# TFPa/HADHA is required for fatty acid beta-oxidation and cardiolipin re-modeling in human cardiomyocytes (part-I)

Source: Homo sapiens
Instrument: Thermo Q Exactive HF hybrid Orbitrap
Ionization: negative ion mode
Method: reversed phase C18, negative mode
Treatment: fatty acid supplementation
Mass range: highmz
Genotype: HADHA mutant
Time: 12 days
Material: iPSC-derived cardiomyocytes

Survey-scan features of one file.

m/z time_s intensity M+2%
1236.1056 723 1.1e5 43
1300.9906 723 5.8e4 -
1222.0897 723 4.5e4 52
1525.2305 723 4.4e4 25
1212.0634 723 4.2e4 77
1253.8991 723 3.6e4 -
1258.8919 723 3.2e4 -
1562.2087 723 2.6e4 -
1321.0551 723 2.2e4 -
1534.1933 723 2.3e4 -
1592.2510 723 2.3e4 -
1565.2259 724 2.4e4 67
1550.2434 724 3.0e4 -
1517.6459 724 2.3e4 -
1258.1282 726 1.0e5 50
1284.0793 726 2.9e4 -
1362.0170 726 2.6e4 -
1302.1529 728 3.4e4 -
1612.2743 729 4.0e4 -
1588.2774 729 3.1e4 -
1383.0026 729 2.7e4 -
1454.1447 729 2.6e4 -
1353.1283 729 2.3e4 -
1546.1980 729 2.3e4 -
1254.2742 729 2.2e4 -
1336.9993 729 1.7e5 59
1294.9511 729 1.4e5 68
1405.0786 729 1.1e5 -
1308.1497 729 9.5e4 18
1316.0136 729 8.3e4 -
1477.1185 729 5.7e4 -
1318.0140 729 5.5e4 -
1375.1475 729 5.4e4 -
1558.6895 729 4.9e4 71
1544.6737 729 4.6e4 76
1241.8688 729 4.3e4 108
1538.1853 729 3.9e4 -
1233.9848 729 3.4e4 -
1544.2428 729 3.4e4 -
1307.8993 729 3.3e4 76
1265.9199 729 3.2e4 87
1416.1464 729 2.9e4 -
1210.2443 729 2.7e4 48
1311.9375 729 2.6e4 -
1287.9115 729 2.4e4 36
1530.6580 729 2.3e4 54
1439.1234 729 2.3e4 -
1269.8910 730 2.2e4 -
1341.0080 730 2.2e4 -
1417.1489 731 3.1e4 -
1362.1623 731 2.5e4 84
1226.9474 731 3.9e4 -
1346.1739 731 3.7e4 -
1452.1447 731 3.4e4 -
1418.1499 731 2.7e4 -
1544.1952 731 2.3e4 -
1252.2894 731 2.3e4 -
1370.2120 732 6.9e4 -
1307.9688 732 4.0e4 79
1356.2007 732 5.6e4 -
1504.2145 732 2.5e4 -
1597.4807 732 2.7e4 -
1353.1980 732 1.1e5 -
1378.2115 732 5.3e4 -
1373.4306 732 2.9e4 -
1568.4486 732 2.1e4 -
1588.7265 733 3.7e4 -
1377.2088 733 1.5e5 -
1596.4785 733 2.9e4 -
1363.2277 733 2.6e4 -
1569.4516 733 2.5e4 -
1502.1367 733 2.4e4 -
1547.2391 733 2.5e4 -
1322.9693 733 2.5e4 -
1285.0838 734 4.1e4 -
1294.3351 734 2.2e4 -
1521.1712 734 1.0e5 -
1400.1281 734 8.5e4 -
1390.0492 734 7.1e4 -
1260.0578 734 5.9e4 -
1284.9174 734 5.8e4 78
1283.8980 734 5.5e4 -
1600.7346 734 5.4e4 -
1223.9443 734 5.3e4 -
1398.1664 734 5.2e4 -
1222.2777 734 4.9e4 -
1602.7420 734 4.5e4 -
1311.9405 734 2.8e4 -
1404.1372 734 2.3e4 -
1544.1936 734 2.2e4 -
1586.7191 734 5.5e4 -
1411.1118 734 4.4e4 -
1217.9677 734 2.7e4 -
1252.9678 734 2.5e4 -
1467.0626 734 2.5e4 -
1278.9930 734 2.4e4 -
1531.2316 734 2.4e4 -
1572.7035 734 2.3e4 79
1310.9116 734 2.1e4 -
1438.2774 735 6.8e4 -
1414.2374 735 2.6e4 -
1424.2608 735 3.7e4 -
1239.0386 736 8.0e4 -
1601.7389 736 7.0e4 -
1479.1285 736 6.0e4 -
1238.3137 736 5.1e4 -
1224.2944 736 4.3e4 -
1319.9714 736 3.8e4 -
1502.2119 736 3.4e4 -
1344.1118 736 3.2e4 -
1460.1542 736 3.1e4 -
1279.9995 736 3.1e4 -
1298.0970 736 2.9e4 -
1589.2827 736 2.7e4 -
1664.5406 736 2.7e4 -
1237.2957 736 2.6e4 -
1636.5108 736 2.4e4 -
1211.2817 736 2.3e4 -
1440.5030 736 2.5e4 -
1353.1259 736 2.4e4 -
1546.1966 736 2.4e4 -
1704.3369 736 2.4e4 -
1298.0075 736 2.2e4 -
1489.2059 736 2.3e4 -
1555.3077 736 1.1e5 -
1399.1689 736 6.4e4 -
1240.0406 736 4.7e4 -
1319.0304 736 4.4e4 -
1284.0810 736 4.1e4 -
1302.0585 736 3.7e4 52
1461.1644 736 3.6e4 52
1225.3001 736 3.5e4 -
1252.3289 736 3.4e4 -
1867.5689 736 3.2e4 -
1286.0839 736 2.9e4 -
1570.3145 736 2.9e4 96
1727.3549 736 2.5e4 -
1424.0400 736 2.3e4 -
1430.0956 736 1.9e5 97
1292.0278 736 1.8e5 -
1364.0725 736 1.3e5 100
1401.1281 736 1.1e5 43
1229.9803 736 9.2e4 -
1317.0165 736 9.2e4 -
1388.0466 736 9.1e4 -
1666.3911 736 8.6e4 -
1519.1668 736 8.4e4 -
1629.7704 736 7.9e4 31
1478.1241 736 7.7e4 -
1522.1762 736 6.7e4 -
1642.7838 736 6.2e4 -
1320.0510 736 5.7e4 -
1320.9726 736 5.4e4 -
1391.0594 736 5.2e4 -
1296.0335 736 5.0e4 -
1264.3237 736 4.9e4 -
1379.9979 736 4.8e4 48
1239.3174 736 4.5e4 -
1613.2736 736 4.4e4 -
1216.9676 736 4.3e4 -
1343.1077 736 4.3e4 -
1480.1415 736 4.2e4 46
1232.9868 736 4.1e4 -
1503.2129 736 4.0e4 -
1318.0813 736 3.9e4 -
1362.0147 736 3.8e4 -
1210.2799 736 3.7e4 -
1356.1202 736 3.6e4 90
1614.7517 736 3.5e4 -
1702.3354 736 3.5e4 -
1453.1464 736 3.2e4 -
1412.0999 736 3.0e4 -
1236.2944 736 2.9e4 -
1982.6593 736 2.9e4 -
1720.3595 736 2.9e4 -
1503.1387 736 2.8e4 -
1438.1199 736 2.8e4 -
1581.1344 736 2.7e4 -
1278.3416 736 2.6e4 -
1299.0997 736 2.6e4 -
1229.2164 736 2.5e4 -
1242.2312 736 2.5e4 -
1336.3848 736 2.4e4 93
1744.3657 736 2.4e4 -
1323.3731 736 2.3e4 -
1468.0716 736 2.3e4 -
1540.1924 736 2.2e4 -
1557.3092 736 2.2e4 -
1666.5556 736 2.2e4 -
1530.2272 737 2.3e4 -
1299.0090 737 2.6e4 -
1463.3162 737 8.0e4 25
1462.3110 737 5.3e4 -
1703.3344 737 3.7e4 -
1253.3291 737 3.1e4 -
1468.0800 737 2.5e4 -
1835.4411 737 2.4e4 -
1548.2172 737 2.3e4 -
1376.1457 737 2.3e4 -
1721.3679 737 2.2e4 -
